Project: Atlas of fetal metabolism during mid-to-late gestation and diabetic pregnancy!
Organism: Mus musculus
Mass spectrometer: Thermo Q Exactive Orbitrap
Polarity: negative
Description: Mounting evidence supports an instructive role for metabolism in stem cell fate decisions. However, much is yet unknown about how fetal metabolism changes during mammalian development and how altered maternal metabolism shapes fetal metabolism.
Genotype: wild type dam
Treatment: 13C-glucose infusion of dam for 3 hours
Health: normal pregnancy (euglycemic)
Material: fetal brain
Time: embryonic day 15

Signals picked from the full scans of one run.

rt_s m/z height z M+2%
386 329.097 3.1e4 - -
386 284.124 2.2e4 - -
389 80.915 1.6e5 - -
389 307.065 1.5e5 - -
389 78.917 1.5e5 - -
389 205.036 1.4e5 - -
389 258.981 1.3e5 1 101
389 255.821 1.3e5 - -
389 146.080 1.2e5 - -
389 359.046 1.2e5 - -
389 136.890 1.1e5 - -
389 411.080 9.6e4 - -
389 198.070 8.7e4 - -
389 272.053 6.6e4 - -
389 254.932 6.4e4 - -
389 282.118 5.3e4 - -
389 192.987 4.9e4 - -
389 303.000 4.7e4 - -
389 377.057 3.7e4 - -
389 283.028 2.9e4 - -
389 309.062 2.5e4 - -
389 263.989 2.0e4 - -
389 100.002 1.3e4 - -
393 162.837 2.2e5 - -
393 160.840 2.0e5 - -
393 201.800 1.6e5 - -
393 218.041 1.5e5 - -
393 257.818 1.1e5 - -
393 193.814 7.3e4 - -
393 164.834 6.8e4 - -
393 132.866 6.4e4 - -
393 269.961 6.3e4 - -
393 357.066 6.3e4 - -
393 96.979 5.7e4 - -
393 271.959 5.4e4 - -
393 159.541 4.7e4 - -
393 220.038 4.4e4 - -
393 177.843 4.4e4 - -
393 134.863 3.8e4 - -
393 224.011 3.6e4 - -
393 96.965 3.3e4 - -
393 180.058 3.2e4 - -
393 211.082 2.9e4 - -
393 274.050 2.6e4 - -
393 252.053 2.3e4 - -
393 357.031 1.9e4 - -
396 92.926 1.1e5 - -
396 94.923 9.6e4 - -
396 312.907 5.4e4 - -
396 165.032 4.9e4 - -
396 219.035 4.8e4 - -
396 327.085 4.1e4 - -
396 342.072 3.7e4 - -
396 182.929 3.1e4 - -
396 218.939 3.0e4 - -
396 170.832 2.8e4 - -
396 74.960 2.5e4 - -
396 361.005 2.0e4 - -
399 228.998 1.2e5 - -
399 239.113 5.1e4 - -
399 96.958 5.0e4 - -
399 304.014 4.8e4 - -
399 132.056 3.8e4 - -
399 180.989 2.8e4 - -
399 379.067 2.3e4 - -
402 253.102 2.0e5 1 22
402 348.085 1.8e5 - -
402 305.043 1.6e5 - -
402 286.069 1.5e5 1 34
402 262.995 1.1e5 - -
402 260.997 1.0e5 - -
402 325.093 1.0e5 - -
402 226.959 8.5e4 - -
402 283.112 8.3e4 - -
402 252.883 7.5e4 - -
402 227.006 7.3e4 - -
402 118.044 6.9e4 - -
402 254.881 6.9e4 - -
402 292.089 6.8e4 - -
402 299.991 6.4e4 - -
402 288.907 6.0e4 - -
402 472.129 5.9e4 - -
402 183.027 5.3e4 - -
402 364.983 5.1e4 - -
402 289.078 4.8e4 - -
402 369.119 4.3e4 - -
402 379.014 4.2e4 - -
402 390.979 4.1e4 - -
402 289.069 3.0e4 - -
405 290.087 2.2e5 - -
405 187.090 1.9e5 - -
405 225.064 1.7e5 - -
405 185.011 1.7e5 - -
405 326.063 1.7e5 - -
405 294.992 1.7e5 - -
405 144.005 1.6e5 - -
405 178.005 1.5e5 - -
405 286.911 1.1e5 - -
405 311.107 1.0e5 - -
405 220.057 9.9e4 - -
405 131.044 9.5e4 - -
405 344.073 9.3e4 - -
405 160.060 9.2e4 - -
405 227.033 9.0e4 - -
405 132.065 8.4e4 - -
405 209.932 7.6e4 - -
405 227.102 7.4e4 - -
405 245.006 7.3e4 - -
405 203.102 7.0e4 - -
405 263.087 6.7e4 - -
405 418.110 6.7e4 - -
405 381.082 6.1e4 - -
405 285.044 6.0e4 - -
405 363.021 5.9e4 - -
405 262.073 5.6e4 - -
405 259.122 5.5e4 - -
405 373.097 5.4e4 - -
405 226.986 5.3e4 - -
405 196.063 5.2e4 - -
405 227.085 5.1e4 - -
405 222.064 5.1e4 - -
405 295.054 5.0e4 - -
405 306.011 4.3e4 - -
405 214.047 4.2e4 - -
405 285.119 4.2e4 - -
405 313.003 4.0e4 - -
405 222.054 3.3e4 - -
405 378.095 3.2e4 - -
405 247.003 3.1e4 - -
405 228.955 2.8e4 - -
405 288.992 2.7e4 - -
405 162.066 2.5e4 - -
408 193.012 2.4e5 - -
408 72.007 2.3e5 - -
408 308.114 2.2e5 - -
408 170.995 2.1e5 - -
408 292.015 2.0e5 - -
408 247.039 1.9e5 1 -
408 192.050 1.9e5 - -
408 381.029 1.7e5 1 -
408 384.117 1.3e5 - -
408 395.010 1.3e5 - -
408 244.022 1.2e5 - -
408 247.049 1.2e5 - -
408 118.083 1.2e5 - -
408 118.015 1.1e5 - -
408 391.134 1.0e5 - -
408 300.001 8.9e4 - -
408 184.060 8.8e4 - -
408 249.055 8.2e4 - -
408 245.094 8.1e4 - -
408 371.134 7.9e4 - -
408 195.120 7.7e4 - -
408 274.176 7.7e4 - -
408 369.014 7.0e4 - -
408 209.065 6.8e4 - -
408 318.011 6.6e4 - -
408 372.969 6.3e4 - -
408 114.029 6.0e4 - -
408 216.049 5.6e4 - -
408 195.086 5.5e4 - -
408 318.062 5.0e4 - -
408 344.108 4.7e4 - -
408 214.995 4.6e4 - -
408 319.002 4.6e4 - -
408 171.076 4.4e4 - -
408 191.047 4.4e4 - -
408 88.002 4.3e4 - -
408 222.023 3.7e4 - -
408 293.996 3.6e4 - -
408 232.923 3.3e4 - -
408 174.007 3.3e4 - -
408 187.071 3.1e4 - -
408 129.034 3.0e4 - -
408 72.991 2.8e4 - -
408 208.045 2.5e4 - -
411 264.108 2.2e5 - -
411 391.107 2.1e5 - -
411 74.023 2.0e5 - -
411 377.000 1.8e5 - -
411 401.055 1.6e5 - -
411 146.044 1.4e5 - -
411 256.048 1.3e5 - -
411 300.119 1.2e5 1 -
411 158.042 1.1e5 - -
411 201.070 1.1e5 - -
411 328.123 1.1e5 - -
411 300.084 1.0e5 - -
411 270.128 1.0e5 - -
411 306.148 9.2e4 - -
411 198.060 9.0e4 - -
411 377.128 9.0e4 - -
411 265.111 8.4e4 - -
411 177.039 8.0e4 - -
411 266.114 7.5e4 - -
411 119.046 7.4e4 - -
411 405.086 6.3e4 - -
411 134.044 6.1e4 - -
411 229.082 4.7e4 - -
411 184.080 4.6e4 - -
411 140.031 4.5e4 - -
411 226.903 4.0e4 - -
411 429.149 3.6e4 - -
411 382.061 3.4e4 - -
415 309.092 1.8e5 - -
415 443.119 1.7e5 1 -
415 304.133 1.6e5 - -
415 431.102 1.3e5 - -
415 149.044 1.3e5 - -
415 118.045 1.2e5 - -
415 118.054 1.1e5 - -
415 433.111 1.1e5 - -
415 194.904 9.2e4 - -
415 449.112 9.2e4 - -
415 223.048 9.1e4 - -
415 366.119 8.1e4 - -
415 375.113 7.8e4 - -
415 398.097 7.3e4 - -
415 386.092 6.2e4 - -
415 413.108 5.7e4 - -
415 395.061 5.6e4 - -
415 90.970 5.4e4 - -
415 413.132 4.6e4 - -
415 442.120 4.4e4 - -
415 281.080 4.4e4 - -
415 221.065 4.1e4 - -
415 184.933 3.4e4 - -
418 306.085 2.1e5 - -
418 314.017 1.6e5 - -
418 195.080 1.5e5 - -
418 118.064 1.5e5 - -
418 383.098 1.4e5 - -
418 334.080 1.2e5 - -
418 646.045 8.6e4 - -
418 182.956 8.3e4 - -
418 369.065 6.4e4 - -
418 195.124 3.5e4 - -
421 320.064 1.9e5 - -
421 231.097 1.3e5 - -
421 389.120 1.0e5 - -
421 382.102 3.3e4 - -
424 999.105 1.7e5 - -
424 168.041 1.0e5 - -
424 207.988 8.7e4 - -
424 254.033 7.9e4 - -
427 248.973 1.9e5 - -
427 756.150 1.4e5 - -
427 226.047 1.3e5 - -
427 334.043 1.2e5 - -
427 376.030 9.7e4 - -
427 427.124 7.6e4 - -
427 881.162 5.9e4 - -
427 197.974 5.8e4 - -
430 167.996 1.5e5 - -
430 106.979 1.4e5 - -
430 299.100 1.2e5 - -
430 125.964 1.2e5 - -
430 81.951 1.0e5 - -
430 88.028 1.0e5 - -
430 93.971 9.2e4 - -
430 253.012 8.3e4 - -
430 149.985 7.8e4 - -
430 242.078 7.3e4 - -
430 286.977 6.0e4 - -
430 460.108 4.2e4 - -
433 880.147 1.7e5 - -
433 637.192 1.4e5 - -
433 423.093 1.2e5 - -
433 249.047 1.2e5 - -
433 249.123 1.0e5 - -
433 128.006 9.7e4 - -
433 152.994 6.5e4 - -
433 294.027 6.2e4 - -
433 329.123 4.1e4 - -
436 369.092 2.4e5 - -
436 315.048 2.3e5 - -
436 71.012 2.2e5 - -
436 362.076 1.5e5 - -
436 118.039 1.2e5 - -
436 886.200 1.2e5 - -
436 236.003 1.2e5 - -
436 278.997 1.1e5 - -
436 182.937 1.0e5 - -
436 299.982 8.7e4 - -
436 309.120 8.1e4 - -
436 912.126 7.8e4 - -
436 88.050 7.4e4 - -
436 368.096 6.3e4 - -
436 78.957 3.8e4 - -
439 145.040 2.3e5 - -
439 299.031 2.1e5 - -
439 277.057 2.1e5 - -
439 425.052 2.0e5 - -
439 130.044 1.8e5 - -
439 145.053 1.6e5 - -
439 130.065 1.5e5 - -
439 88.017 1.5e5 - -
439 761.186 1.4e5 - -
439 238.019 1.4e5 - -
439 402.162 1.4e5 - -
439 313.133 1.1e5 - -
439 550.065 1.0e5 - -
439 116.033 7.0e4 - -
439 73.567 6.6e4 - -
439 341.071 4.8e4 - -
442 119.033 2.3e5 - -
442 185.074 2.2e5 - -
442 145.054 2.1e5 - -
442 471.068 2.0e5 - -
442 152.042 1.8e5 - -
442 175.042 1.8e5 - -
442 562.175 1.6e5 - -
442 432.126 1.5e5 - -
442 353.094 1.3e5 - -
442 556.120 1.3e5 - -
442 253.001 1.3e5 - -
442 392.199 1.2e5 - -
442 382.061 1.1e5 - -
442 341.148 8.6e4 - -
442 123.047 8.5e4 - -
442 892.256 8.3e4 - -
442 300.095 6.0e4 - -
442 85.999 5.4e4 - -
442 169.006 4.1e4 - -
442 72.991 3.9e4 - -
445 276.130 2.4e5 - -
445 71.012 2.4e5 - -
445 92.033 2.3e5 - -
445 228.080 2.3e5 - -
445 316.144 2.2e5 - -
445 145.066 2.1e5 - -
445 337.087 1.7e5 - -
445 121.039 1.5e5 - -
445 130.056 1.5e5 - -
445 145.065 1.5e5 - -
445 321.103 1.2e5 - -
445 304.077 1.2e5 - -
445 319.077 1.1e5 - -
445 145.072 1.1e5 - -
445 88.061 1.1e5 - -
445 292.057 1.1e5 - -
445 83.012 1.1e5 - -
445 145.049 1.0e5 - -
445 130.101 9.7e4 - -
445 278.033 8.6e4 - -
445 88.044 8.3e4 - -
445 145.036 7.9e4 - -
445 102.026 6.1e4 - -
445 359.116 4.2e4 - -
448 113.034 2.2e5 - -
448 73.568 1.2e5 - -
448 180.058 1.1e5 - -
448 143.033 1.1e5 - -
448 325.123 1.1e5 - -
448 125.034 1.1e5 - -
448 88.036 1.0e5 - -
448 808.167 9.5e4 - -
448 351.128 8.8e4 - -
448 331.144 6.5e4 - -
448 376.099 6.4e4 - -
448 384.048 4.6e4 - -
451 174.989 1.7e5 - -
451 378.070 1.6e5 - -
451 167.042 1.5e5 - -
451 361.045 1.4e5 - -
451 178.031 1.1e5 - -
451 366.038 9.3e4 - -
451 167.064 8.1e4 - -
451 88.029 8.1e4 - -
451 322.020 7.9e4 - -
451 182.969 7.8e4 - -
451 105.036 7.5e4 - -
451 201.019 7.4e4 - -
451 112.959 5.8e4 - -
451 187.107 5.4e4 - -
451 341.049 4.9e4 - -
454 375.035 2.1e5 - -
454 471.102 1.9e5 - -
454 188.102 1.7e5 - -
454 129.037 1.7e5 - -
454 365.134 1.3e5 - -
454 411.073 1.1e5 - -
454 236.076 1.0e5 - -
454 321.129 9.5e4 - -
454 394.097 8.2e4 - -
454 556.102 5.5e4 - -
458 382.549 1.8e5 - -
458 766.104 1.7e5 - -
458 220.072 1.1e5 - -
458 219.069 1.0e5 - -
458 221.075 9.3e4 - -
458 453.071 8.8e4 - -
458 339.083 6.5e4 - -
458 196.027 5.8e4 - -
458 91.029 3.5e4 - -
458 324.092 3.3e4 - -
461 462.090 2.2e5 - -
461 306.132 2.0e5 - -
461 264.108 1.8e5 - -
461 393.046 1.4e5 - -
